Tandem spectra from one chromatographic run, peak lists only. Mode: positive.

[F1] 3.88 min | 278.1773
79.0207 5
84.0503 5
91.0241 50
92.0275 5
103.0244 7
105.0409 55
115.0275 10
117.0431 64
118.0463 9
129.0435 23
141.0461 11
153.0464 6
154.0544 4
155.0626 32
165.0486 6
178.0577 38
179.0654 40
190.0570 11
191.0658 100
192.0716 30
193.0808 22
203.0667 36
204.0736 36
205.0826 59
206.0866 9
207.0977 6
217.0838 16
218.0912 63
219.0934 13
231.1060 5
233.1164 69
234.1203 10
278.1764 35

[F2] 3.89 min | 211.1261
69.0369 9
70.0318 74
72.0115 8
74.9760 6
86.0659 36
92.9892 12
98.0302 67
110.0321 7
111.9992 8
114.0654 40
115.0678 9
122.0588 6
122.9959 7
125.0445 6
126.0518 8
127.0613 8
130.9759 14
134.9991 6
137.0465 12
138.1029 77
148.9907 13
153.0415 21
154.0507 100
155.0576 8
155.1316 20
165.1147 6
183.1281 37
184.1297 7
194.0969 11
211.1266 80

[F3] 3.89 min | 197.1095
70.0316 45
72.0481 14
98.0315 42
98.9454 12
100.0467 8
106.9779 5
124.0866 53
125.0919 4
126.0532 12
137.0445 4
141.1142 16
148.9887 4
149.0827 4
150.9461 8
153.0425 10
154.0509 100
155.0578 8
169.1123 22
180.0799 11
195.0922 4
197.1093 44

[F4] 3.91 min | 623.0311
125.9657 5
269.9240 5
287.9348 5
289.9308 8
290.9151 5
291.9272 5
329.9477 4
331.9442 14
333.9390 4
351.9505 9
353.9461 6
373.9547 4
393.9638 26
395.9615 5
413.9700 15
415.9660 15
455.9824 21
457.9779 6
475.9897 24
477.9849 39
540.0034 100
541.0058 10
558.0139 36
623.0311 85

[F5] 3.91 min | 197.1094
70.0317 42
72.0492 15
98.0307 39
98.9442 6
100.0470 11
111.9990 7
124.0860 43
126.0524 5
130.9767 5
135.0662 7
137.0464 7
141.1158 10
153.0432 18
154.0506 100
155.0056 5
155.0514 5
169.1126 31
180.0826 8
195.0962 5
197.1097 44

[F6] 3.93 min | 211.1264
70.0316 68
72.0141 8
72.0483 4
86.0650 23
92.9893 14
98.0307 100
99.0624 5
100.9891 5
110.0342 9
111.9994 15
114.0634 28
121.0076 5
122.9959 7
127.0605 12
130.9770 12
134.9990 9
138.1023 75
139.1069 7
150.0315 4
153.0421 13
154.0507 88
155.0533 7
155.1311 10
166.1001 6
167.1332 6
183.1295 31
194.0968 6
197.1106 5
211.1264 76

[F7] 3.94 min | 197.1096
70.0311 44
72.0472 13
92.9894 11
98.0310 41
98.9472 8
100.0461 14
108.0423 4
110.0334 5
111.9992 10
124.0857 77
124.9923 5
125.0457 4
125.0929 5
126.0519 7
127.0589 4
130.9763 6
135.0655 5
136.9937 5
141.1136 12
151.1000 4
152.0894 7
153.0424 23
154.0511 100
155.0550 9
169.1124 44
180.0786 7
197.1097 39

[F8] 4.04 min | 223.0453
73.0133 4
151.0007 6
169.0141 10
180.9588 5
189.0009 6
190.9815 54
192.9789 8
207.0139 67
208.0158 6
208.9942 100
209.9945 11
210.9925 8

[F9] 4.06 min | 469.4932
70.0314 55
84.0123 16
84.0499 42
102.0261 32
110.0439 45
115.0594 17
116.0433 13
120.0548 57
129.0767 90
130.9764 38
136.0506 77
148.9886 36
169.1123 50
181.1143 15
183.1311 11
197.1116 13
217.1177 36
223.0322 30
226.1351 41
231.1080 36
240.1189 13
245.1134 21
259.0102 13
263.1249 100
264.1284 18
266.1483 24
281.1494 21
295.1501 14
326.1582 14
371.1991 18
377.1809 14
389.2116 17
417.2097 12
418.2068 13
435.2113 11
457.7314 11

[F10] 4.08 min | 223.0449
73.0135 10
98.9456 6
130.9756 6
148.9881 13
169.0127 10
190.9810 60
191.9812 10
192.9777 7
196.9563 8
207.0143 78
208.9937 100
209.9951 11
210.9934 11

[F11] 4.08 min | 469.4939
70.0320 81
84.0131 21
84.0495 72
102.0268 33
110.0439 58
115.0610 37
120.0550 70
129.0775 86
130.9765 66
136.0504 71
148.9887 48
166.0629 32
166.9998 34
169.1116 57
197.1104 15
217.1152 51
223.0292 28
226.1376 71
231.1098 55
240.1186 21
245.1135 16
248.1343 15
254.1339 27
263.1233 100
266.1475 31
310.6638 16
326.1648 17
327.6601 16
341.1725 17
377.0059 20
389.2098 32
411.7284 21
417.2043 17
443.7307 24
457.7288 16
458.2695 19

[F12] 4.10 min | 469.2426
70.0320 57
84.0122 21
84.0495 48
102.0264 26
110.0437 38
115.0584 18
116.0452 11
120.0535 50
129.0768 67
130.9768 28
136.0519 41
148.9883 23
166.0654 14
169.1119 34
181.0786 16
181.1140 17
197.1079 13
217.1137 30
223.0310 18
226.1375 43
231.1069 26
240.1201 11
245.1116 11
249.1206 10
254.1348 21
261.1089 12
263.1246 100
264.1267 15
266.1484 36
281.1478 14
338.1852 10
371.2009 16
377.1901 18
389.2104 13
449.7227 11
450.2350 13

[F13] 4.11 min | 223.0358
98.9484 10
112.0023 18
130.9772 68
148.9881 25
151.0024 15
167.0048 17
177.0693 25
190.9816 23
195.0839 29
207.0141 95
208.0161 11
208.9948 100
210.1048 24

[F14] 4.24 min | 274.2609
70.0317 6
88.0458 7
98.9469 3
102.0632 2
106.0581 8
130.9745 3
167.0015 2
230.2283 4
233.1141 3
256.2481 20
257.2533 3
274.2600 100

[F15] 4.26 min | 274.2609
70.0328 6
88.0465 11
91.0228 5
102.0621 6
106.0561 7
111.9995 6
130.9757 5
155.0612 6
191.0645 6
218.0916 7
223.0297 6
256.2483 23
274.2597 100

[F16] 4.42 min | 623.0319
125.9656 4
269.9237 6
287.9351 5
289.9309 8
290.9164 5
291.9266 5
329.9479 5
331.9441 16
333.9397 5
351.9518 10
353.9463 6
373.9566 5
393.9639 25
395.9589 5
413.9709 15
415.9663 15
455.9827 22
457.9785 8
475.9893 23
477.9853 41
478.9832 4
540.0038 100
541.0054 9
558.0143 33
623.0317 85

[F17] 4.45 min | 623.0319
125.9659 4
269.9236 5
287.9352 4
289.9308 7
291.9267 4
331.9443 13
351.9516 9
353.9469 5
373.9565 5
393.9634 23
395.9599 4
413.9703 15
415.9664 15
455.9834 19
457.9792 7
475.9895 23
477.9853 40
540.0037 100
541.0062 10
558.0149 32
623.0316 84

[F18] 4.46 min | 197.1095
70.0318 39
72.0474 22
92.9917 10
98.0301 59
100.0482 21
110.0341 6
112.0013 8
124.0860 52
125.0431 7
126.0523 7
127.0599 6
137.0472 7
141.1138 21
153.0426 20
154.0510 100
155.0553 5
169.1114 32
195.0908 5
197.1099 43

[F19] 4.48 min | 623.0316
269.9244 4
287.9355 5
289.9312 9
290.9149 4
291.9263 5
329.9476 5
331.9442 13
333.9408 5
351.9512 10
353.9483 4
373.9559 5
393.9633 23
395.9598 5
413.9704 16
415.9666 15
455.9816 22
457.9776 6
475.9896 24
477.9852 40
540.0035 100
541.0061 9
558.0155 34
623.0314 81

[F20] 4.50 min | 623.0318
269.9229 4
289.9307 8
290.9162 5
331.9437 12
351.9510 10
353.9463 5
373.9558 4
393.9636 24
413.9702 15
415.9659 13
455.9825 22
457.9785 6
475.9902 23
477.9849 37
540.0036 100
541.0060 10
558.0148 32
623.0309 83

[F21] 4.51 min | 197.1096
70.0318 53
72.0470 10
98.0301 36
100.0468 4
111.9984 6
124.0859 37
124.9925 6
125.0906 5
126.0538 6
127.0621 4
134.9741 4
137.0457 5
141.1142 11
153.0428 23
154.0505 100
155.0534 8
169.1125 26
195.0939 5
197.1088 25

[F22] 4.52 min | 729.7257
70.0315 7
86.0277 8
86.0665 15
102.0253 8
104.0259 6
120.0533 14
130.9767 29
136.0499 18
143.0940 6
148.9889 17
150.9845 13
167.0023 8
172.0933 18
189.0719 6
201.1048 13
217.1205 100
218.1229 14
219.1188 7
229.1047 8
245.0620 11
245.1174 11
246.1229 6
259.0809 7
293.1077 10
358.1540 11
377.0154 11
392.1779 8
422.1501 14
489.1926 7
493.2346 8
586.3979 8
622.0299 52
623.0278 8
644.0043 6
699.4924 7
711.9158 6

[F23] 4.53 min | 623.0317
269.9238 5
287.9350 4
289.9314 7
290.9142 4
291.9261 4
331.9442 13
333.9394 4
351.9514 9
353.9468 5
373.9577 5
393.9641 24
395.9592 4
413.9699 16
415.9652 14
455.9831 21
457.9778 6
475.9897 22
477.9852 38
540.0040 100
541.0054 9
558.0154 32
623.0316 80

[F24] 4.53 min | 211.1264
70.0317 68
72.0124 9
84.0482 6
86.0666 27
92.9902 8
93.9920 6
96.0520 8
98.0305 78
110.0327 8
112.0001 10
113.0449 6
114.0641 35
121.0080 7
122.0698 4
125.0429 5
126.0528 7
127.0622 16
130.9769 9
138.1028 81
139.1043 9
140.1194 6
148.9862 6
150.0436 10
153.0434 15
154.0509 100
155.1325 19
166.0990 6
183.1279 30
194.1004 8
209.1085 4
211.1272 79

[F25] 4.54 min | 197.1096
70.0310 45
72.0474 14
79.0212 6
92.9908 8
98.0309 47
100.0470 11
109.0497 5
110.0311 7
111.9989 11
114.0276 4
121.0044 6
124.0859 46
124.9959 5
126.0507 6
127.0580 5
130.9760 5
137.0455 5
141.1154 24
148.9881 7
152.0875 6
153.0437 18
154.0505 100
169.1107 21
180.0815 10
197.1096 54

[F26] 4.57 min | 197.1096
70.0317 43
72.0474 17
95.0193 26
98.0305 62
98.9460 7
100.0467 5
111.9966 4
116.9608 6
121.0016 22
124.0857 63
125.0923 5
127.0600 7
137.0471 6
141.1141 16
149.0365 7
152.0828 5
153.0410 13
154.0505 100
155.0543 7
167.0498 6
169.1129 31
180.0813 9
195.0950 5
197.1081 33

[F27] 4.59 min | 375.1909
154.9930 7
179.0324 9
195.0644 4
211.0605 19
302.1248 5
319.1244 13
343.1632 62
344.1667 16
358.1874 99
359.1911 29
360.1874 7
375.1909 100

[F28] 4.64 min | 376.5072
81.0353 4
112.9641 10
129.0774 7
130.9763 40
148.9893 33
150.9859 5
154.9904 6
167.0009 11
169.0738 4
211.0603 25
223.0319 46
302.1262 7
318.2256 5
319.1299 16
343.1621 51
358.1891 100
359.1361 4
359.1888 20
360.1839 8

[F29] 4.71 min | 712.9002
86.0649 25
120.0545 9
129.0769 44
150.9863 14
159.0715 18
161.0692 7
171.0544 12
176.0170 19
187.0525 8
187.1250 23
189.0679 11
199.1620 7
201.1056 39
226.1024 8
229.1006 29
231.0633 100
243.1278 9
247.0605 24
258.0938 19
274.1060 7
275.1962 9
284.1442 16
286.1265 23
300.1459 12
302.1054 23
318.1011 12
385.1999 7
399.1266 28
417.1383 24
422.2724 13
433.1315 11
500.2667 8
512.2113 7
530.2238 7
531.2346 7
664.4210 8

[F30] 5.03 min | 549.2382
134.0481 5
148.9906 21
171.0552 7
383.1500 10
401.1657 11
419.1748 19
437.1881 14
438.1868 6
455.1931 6
457.1885 38
458.1949 8
459.1824 7
475.1987 100
476.2044 22
477.1940 9
479.1868 7
493.2124 20
494.0012 6
494.2163 9
501.1999 7
547.2103 15

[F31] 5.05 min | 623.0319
125.9659 5
269.9241 5
287.9350 4
289.9312 7
290.9160 5
329.9473 4
331.9437 13
351.9508 10
353.9468 4
393.9634 23
413.9708 16
415.9665 14
455.9815 22
457.9800 7
475.9896 22
477.9851 37
540.0035 100
541.0061 9
558.0153 32
623.0316 76

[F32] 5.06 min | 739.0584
86.0640 5
115.0099 6
136.0508 8
201.1042 6
245.0583 5
245.1158 6
273.1104 9
458.3094 5
499.1842 5
622.0335 10
644.0123 100
645.0197 18

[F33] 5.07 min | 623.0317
269.9233 6
289.9309 7
290.9166 4
291.9268 5
329.9482 4
331.9431 13
333.9394 6
351.9510 11
353.9474 5
373.9555 6
393.9632 26
395.9586 4
413.9709 16
415.9658 16
455.9823 21
457.9781 6
475.9899 25
477.9848 41
478.9845 4
540.0038 100
541.0058 10
558.0149 34
623.0311 87

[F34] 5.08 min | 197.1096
70.0316 39
72.0481 16
82.0363 5
98.0304 47
100.0456 10
109.0601 5
111.9982 7
124.0859 34
126.0532 5
127.0230 5
137.0461 5
141.1145 15
153.0418 18
154.0507 100
169.1127 38
195.0920 5
197.1088 25

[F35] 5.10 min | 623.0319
125.9656 4
269.9240 4
287.9355 5
289.9329 8
290.9149 5
291.9258 5
311.9362 4
329.9485 5
331.9438 14
333.9391 4
351.9508 10
353.9470 5
373.9580 5
393.9644 24
395.9584 5
413.9705 16
415.9652 15
455.9825 22
457.9804 6
475.9898 24
477.9845 41
540.0035 100
541.0063 10
558.0154 32
623.0314 82

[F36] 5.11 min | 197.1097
70.0317 51
72.0483 24
98.0058 5
98.0307 56
98.9473 5
100.0465 10
111.9987 7
124.0859 51
126.0532 6
137.0485 8
141.1150 14
152.0824 4
153.0430 31
154.0505 100
155.0507 7
156.0550 5
169.1121 38
180.0806 12
195.0932 6
197.1085 36

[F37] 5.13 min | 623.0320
125.9665 4
269.9237 4
287.9344 4
289.9324 7
290.9156 5
291.9275 5
329.9494 5
331.9438 12
333.9403 4
351.9518 9
353.9460 4
373.9560 4
393.9640 22
395.9575 4
413.9700 15
415.9654 15
455.9830 19
457.9797 7
475.9897 22
477.9855 38
540.0038 100
541.0065 10
558.0147 33
623.0316 79

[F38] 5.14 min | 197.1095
70.0314 46
72.0478 17
91.0231 4
98.0306 35
100.0455 12
111.9990 5
124.0861 60
125.0880 4
126.0535 5
127.0589 5
141.1155 14
152.0864 9
153.0443 17
154.0510 100
155.0573 6
156.0591 5
169.1118 20
173.0730 4
180.0809 11
195.0957 8
197.1104 37

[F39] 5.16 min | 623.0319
269.9239 4
287.9337 5
289.9314 8
290.9148 5
291.9270 5
329.9483 4
331.9441 13
333.9391 4
351.9510 10
353.9469 5
373.9559 5
393.9632 25
395.9586 5
413.9707 16
415.9658 15
455.9823 22
457.9780 6
475.9901 25
477.9850 37
540.0042 100
541.0075 8
558.0148 34
623.0314 73

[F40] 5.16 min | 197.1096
70.0313 62
72.0467 18
98.0305 65
100.0470 13
111.9984 7
123.0641 6
124.0855 61
126.0527 5
133.0506 7
141.1144 7
153.0398 25
154.0511 100
155.0574 7
169.1111 35
180.0820 5
195.0944 10
197.1080 70

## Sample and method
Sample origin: Staphylococcus sp.
Mass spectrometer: impact HD
Medium: TSB
Setting: human skin isolate
Extract: SPE HLB, 100% MeOH elution
Material: culture extract of skin isolate
Data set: Human Skin Microbiome Isolates
